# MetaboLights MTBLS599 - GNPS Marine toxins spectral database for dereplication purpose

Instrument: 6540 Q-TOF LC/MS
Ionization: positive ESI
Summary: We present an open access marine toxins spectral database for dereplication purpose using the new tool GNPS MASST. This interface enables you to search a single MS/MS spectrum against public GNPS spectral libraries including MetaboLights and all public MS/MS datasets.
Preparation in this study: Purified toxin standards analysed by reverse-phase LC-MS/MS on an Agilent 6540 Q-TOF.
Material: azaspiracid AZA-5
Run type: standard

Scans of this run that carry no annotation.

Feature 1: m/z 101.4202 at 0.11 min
62.9284	100
64.9264	40
65.0378	11
67.0534	5
72.9362	6
77.0375	19
79.0529	11
81.0692	6
90.9749	9
91.0536	8

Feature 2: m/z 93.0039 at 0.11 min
62.9285	100
64.9266	42
65.0386	6
67.0529	7
71.9293	5
77.0384	19
79.0537	8
81.0689	6
90.9757	7
91.0540	12

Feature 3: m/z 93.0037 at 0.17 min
62.9286	100
64.9267	43
65.0379	6
67.0538	6
70.0648	6
77.0385	18
79.0533	11
81.0692	6
90.9754	10
91.0540	13

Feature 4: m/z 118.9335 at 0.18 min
62.9286	100
64.9266	39
65.0377	8
67.0540	8
72.9372	7
77.0380	25
79.0536	9
90.9769	9
91.0533	8
96.9205	6

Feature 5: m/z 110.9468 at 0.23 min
62.9284	100
64.9267	25
65.0382	10
67.0525	8
71.0491	7
71.9294	7
77.0384	25
89.0587	7
90.9758	10
91.0537	14

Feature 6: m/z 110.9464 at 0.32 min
62.9287	100
64.9265	42
65.0377	14
77.0378	21
79.0541	9
80.9457	6
89.0600	5
90.9765	11
91.0541	10
105.0693	7

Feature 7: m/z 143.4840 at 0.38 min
67.0476	21
73.0217	16
80.9394	19
81.0618	39
84.0724	52
87.0354	18
89.0510	28
90.9680	17
102.0816	100
123.1045	22

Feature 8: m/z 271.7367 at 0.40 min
67.0539	19
73.0277	16
80.9474	16
81.0693	39
84.0802	60
89.0594	28
99.0433	15
102.0909	100
123.1156	23
216.1226	13

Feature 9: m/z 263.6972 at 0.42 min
67.0474	15
77.0314	14
79.0466	14
80.9396	20
81.0618	32
84.0726	52
87.0355	14
89.0511	30
102.0815	100
123.1050	17

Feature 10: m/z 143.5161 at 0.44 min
67.0540	34
79.0539	20
80.9470	27
81.0689	51
84.0803	60
87.0437	22
89.0590	33
90.9761	23
102.0907	100
123.1160	24

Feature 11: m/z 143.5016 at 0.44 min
67.0477	44
77.0314	26
79.0458	26
80.9396	29
81.0611	63
84.0719	71
89.0502	46
90.9672	26
102.0810	100
123.1041	32

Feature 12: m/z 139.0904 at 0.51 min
67.0538	18
77.0380	25
80.9466	14
81.0691	53
84.0804	72
85.0648	12
96.9207	12
99.0435	17
102.0908	100
123.1152	19

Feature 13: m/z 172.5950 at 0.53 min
67.0468	14
77.0304	17
79.0458	15
81.0614	53
84.0720	62
91.0450	10
99.0339	15
102.0808	100
123.1039	22
145.0347	12

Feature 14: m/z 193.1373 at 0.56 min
62.9284	23
67.0538	21
77.0381	18
79.0541	18
81.0694	42
84.0804	77
99.0433	18
102.0907	100
123.1158	31
145.0487	13

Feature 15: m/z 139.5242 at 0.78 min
62.9284	100
64.9268	44
65.0377	15
77.0384	20
79.0538	14
81.0688	23
84.0801	27
91.0537	17
99.0433	14
102.0909	32

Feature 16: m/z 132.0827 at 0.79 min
62.9285	100
64.9269	43
67.0539	16
77.0382	23
81.0694	22
84.0803	20
90.9754	15
99.0433	15
102.0909	22
123.1161	17

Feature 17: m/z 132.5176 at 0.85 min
62.9285	100
64.9268	37
65.0378	12
77.0383	29
79.0534	21
81.0686	17
84.0805	17
90.9762	17
91.0537	16
102.0900	18

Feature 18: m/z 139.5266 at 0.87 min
62.9287	100
64.9271	44
67.0536	12
77.0380	24
79.0530	11
81.0686	16
84.0811	12
90.9758	13
91.0535	13
102.0908	19

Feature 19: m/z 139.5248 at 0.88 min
62.9286	100
64.9263	44
67.0540	17
77.0380	29
79.0537	10
81.0687	15
84.0803	18
90.9762	14
91.0532	14
102.0908	22

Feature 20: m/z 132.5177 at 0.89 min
62.9286	100
64.9272	37
67.0536	15
77.0383	27
79.0536	15
81.0695	18
84.0800	14
90.9758	13
91.0531	10
102.0908	18

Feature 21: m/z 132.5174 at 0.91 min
62.9286	100
64.9265	30
65.0385	12
77.0378	23
79.0537	13
81.0690	11
84.0801	10
91.0538	15
102.0906	21
123.1165	8

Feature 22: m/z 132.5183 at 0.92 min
62.9288	100
64.9268	31
65.0382	9
67.0533	13
77.0385	26
79.0537	11
81.0693	24
84.0803	13
91.0538	14
102.0910	19

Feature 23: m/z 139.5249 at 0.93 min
62.9285	100
64.9267	42
67.0526	11
77.0383	17
79.0536	12
81.0695	10
84.0807	13
90.9756	13
91.0538	13
102.0898	16

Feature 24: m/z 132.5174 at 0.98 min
62.9286	100
64.9268	44
65.0385	8
67.0542	11
77.0382	25
79.0536	10
81.0685	8
90.9754	9
91.0546	11
102.0907	17

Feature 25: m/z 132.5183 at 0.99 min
62.9285	100
64.9267	37
77.0378	21
79.0533	13
81.0686	14
84.0798	15
89.0595	10
90.9762	10
91.0536	17
102.0906	21

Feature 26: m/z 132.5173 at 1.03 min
62.9286	100
64.9267	47
65.0380	12
67.0534	10
77.0381	23
79.0529	16
81.0694	11
84.0804	10
91.0538	10
102.0905	18

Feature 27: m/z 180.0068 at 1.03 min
62.9284	100
64.9268	40
67.0533	10
77.0380	23
79.0541	19
81.0696	9
84.0805	15
90.9760	11
91.0538	10
102.0903	19

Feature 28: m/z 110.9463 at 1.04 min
62.9285	100
64.9267	40
65.0380	15
77.0382	24
79.0539	19
81.0696	13
84.0809	11
90.9755	11
91.0537	15
102.0908	11

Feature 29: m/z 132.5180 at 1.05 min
62.9285	100
64.9272	47
67.0540	13
77.0379	28
79.0531	12
81.0691	13
84.0798	19
84.9597	7
90.9755	12
102.0901	10

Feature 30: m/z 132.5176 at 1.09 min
62.9285	100
64.9266	43
67.0537	12
77.0381	23
79.0532	16
81.0686	17
84.0804	14
90.9761	11
91.0542	17
102.0909	26

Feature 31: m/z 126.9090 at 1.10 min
62.9231	100
64.9211	37
67.0485	12
77.0317	21
79.0468	14
81.0616	8
84.0729	12
90.9686	12
91.0456	11
102.0813	19

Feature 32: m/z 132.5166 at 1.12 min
62.9283	100
64.9266	36
67.0537	12
77.0382	26
79.0533	15
81.0690	16
84.0803	10
90.9758	12
91.0535	16
102.0906	31

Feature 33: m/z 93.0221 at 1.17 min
62.9285	100
64.9268	43
67.0533	14
67.9337	9
77.0380	24
79.0535	14
81.0693	14
84.0799	12
90.9768	15
91.0537	19

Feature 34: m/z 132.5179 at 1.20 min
62.9286	100
64.9268	44
67.0544	9
67.9344	8
77.0377	12
79.0537	12
81.0694	15
84.0795	10
90.9763	11
91.0532	15

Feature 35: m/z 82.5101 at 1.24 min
62.9284	100
64.9268	35
65.0386	6
67.0541	11
69.0699	5
70.0650	7
72.9368	8
77.0388	22
79.0529	14
80.9459	5

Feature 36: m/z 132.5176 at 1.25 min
62.9287	100
64.9271	30
67.0537	9
77.0379	19
79.0542	13
81.0694	11
84.0801	7
90.9761	11
91.0537	11
102.0907	9

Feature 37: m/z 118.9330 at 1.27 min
62.9288	100
64.9272	38
65.0382	8
67.0537	10
70.0652	8
77.0379	22
79.0537	11
81.0695	12
90.9769	8
91.0526	9

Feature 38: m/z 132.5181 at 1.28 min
62.9286	100
64.9269	33
65.0387	12
67.0535	10
77.0377	20
79.0526	12
81.0696	10
84.0794	10
90.9760	13
91.0541	12

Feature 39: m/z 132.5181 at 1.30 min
62.9288	100
64.9269	38
65.0374	13
67.0541	15
77.0382	28
79.0542	11
81.0700	10
90.9762	14
91.0536	15
102.0910	9

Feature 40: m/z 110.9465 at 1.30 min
62.9286	100
64.9274	41
65.0383	16
67.0532	13
77.0385	21
79.0539	12
81.0691	9
84.9589	8
90.9767	16
91.0541	10

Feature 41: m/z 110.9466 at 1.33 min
62.9288	100
64.9268	36
65.0384	10
67.0542	12
77.0383	35
79.0532	10
81.0690	15
90.9759	10
91.0544	13
102.0900	10

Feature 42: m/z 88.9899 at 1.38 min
62.9286	100
64.9263	36
65.0375	9
67.0545	7
72.9362	6
73.0274	6
77.0384	18
79.0527	11
81.0691	9
84.0802	10

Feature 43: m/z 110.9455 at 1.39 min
62.9286	100
64.9267	38
65.0379	8
77.0386	19
79.0532	11
81.0699	16
84.0796	8
90.9759	8
91.0546	9
102.0911	8

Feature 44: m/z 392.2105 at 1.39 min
62.9285	100
64.9267	31
65.0379	10
77.0386	18
79.0535	13
81.0706	8
90.9771	8
91.0546	10
102.0915	7
190.9109	7

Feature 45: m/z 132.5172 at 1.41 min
62.9285	100
64.9263	36
65.0381	9
67.0538	11
77.0382	32
79.0537	12
81.0696	11
84.0802	9
90.9758	11
91.0539	17

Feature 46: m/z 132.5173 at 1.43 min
62.9286	100
64.9267	30
67.0543	17
77.0383	24
79.0539	11
81.0691	12
84.0802	8
90.9758	18
91.0541	16
102.0907	10

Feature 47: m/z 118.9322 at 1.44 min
62.9287	100
64.9268	42
65.0378	11
77.0384	27
79.0538	10
81.0691	9
84.0807	7
90.9752	12
91.0534	11
102.0913	7

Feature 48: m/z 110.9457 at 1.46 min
62.9284	100
64.9268	41
65.0378	15
67.0529	11
77.0388	38
79.0533	12
81.0688	13
90.9751	10
91.0532	11
97.0642	11

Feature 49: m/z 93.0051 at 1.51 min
62.9284	100
64.9267	49
65.0380	11
67.0539	16
77.0379	32
79.0533	14
81.0696	11
84.0799	9
90.9759	17
91.0534	9

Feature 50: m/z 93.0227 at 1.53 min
62.9285	100
64.9268	43
67.0537	8
69.0687	9
77.0381	28
79.0539	14
81.0693	9
84.0798	13
90.9764	17
91.0535	11

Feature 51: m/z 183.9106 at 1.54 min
62.9286	100
64.9269	44
65.0391	8
67.0535	9
70.0636	8
77.0386	23
79.0537	12
81.0697	10
90.9746	13
91.0532	12

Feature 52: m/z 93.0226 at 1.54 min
62.9286	100
64.9269	40
65.0376	11
67.0525	15
77.0382	21
79.0533	13
81.0679	10
84.0801	7
90.9765	13
91.0536	12

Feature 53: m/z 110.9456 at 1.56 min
62.9287	100
64.9268	39
67.0538	8
72.9365	11
77.0386	25
79.0534	13
81.0697	11
84.0811	10
89.0586	10
90.9758	10

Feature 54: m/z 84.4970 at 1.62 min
62.9285	100
64.9267	42
65.0380	16
67.0547	8
67.9344	5
69.0702	6
77.0387	19
79.0540	14
80.0518	6
81.0682	12

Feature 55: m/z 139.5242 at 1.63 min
62.9284	100
64.9264	44
65.0381	9
67.0538	12
77.0379	31
79.0537	8
84.0795	8
90.9759	18
91.0539	12
105.0683	9

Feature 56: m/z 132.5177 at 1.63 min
62.9284	100
64.9265	40
65.0375	10
67.0539	12
77.0383	21
79.0551	9
81.0695	12
90.9753	10
91.0539	12
102.0907	10

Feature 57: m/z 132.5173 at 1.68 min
62.9285	100
64.9267	45
65.0376	9
67.0543	8
72.9358	8
77.0377	15
79.0533	8
81.0679	8
91.0532	17
102.0908	8

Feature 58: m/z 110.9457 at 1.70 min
62.9284	100
64.9269	38
65.0383	11
67.0536	15
72.9359	8
77.0379	22
79.0536	10
90.9762	9
91.0529	14
102.0903	8

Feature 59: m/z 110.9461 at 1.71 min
62.9286	100
64.9264	33
65.0379	13
69.0681	8
77.0380	27
79.0537	18
81.0689	11
90.9747	12
91.0531	16
102.0891	9

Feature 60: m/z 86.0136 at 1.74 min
62.9286	100
64.9268	34
65.0380	7
67.0537	11
70.0641	8
72.9369	8
77.0379	31
79.0536	10
81.0683	10
83.0492	7
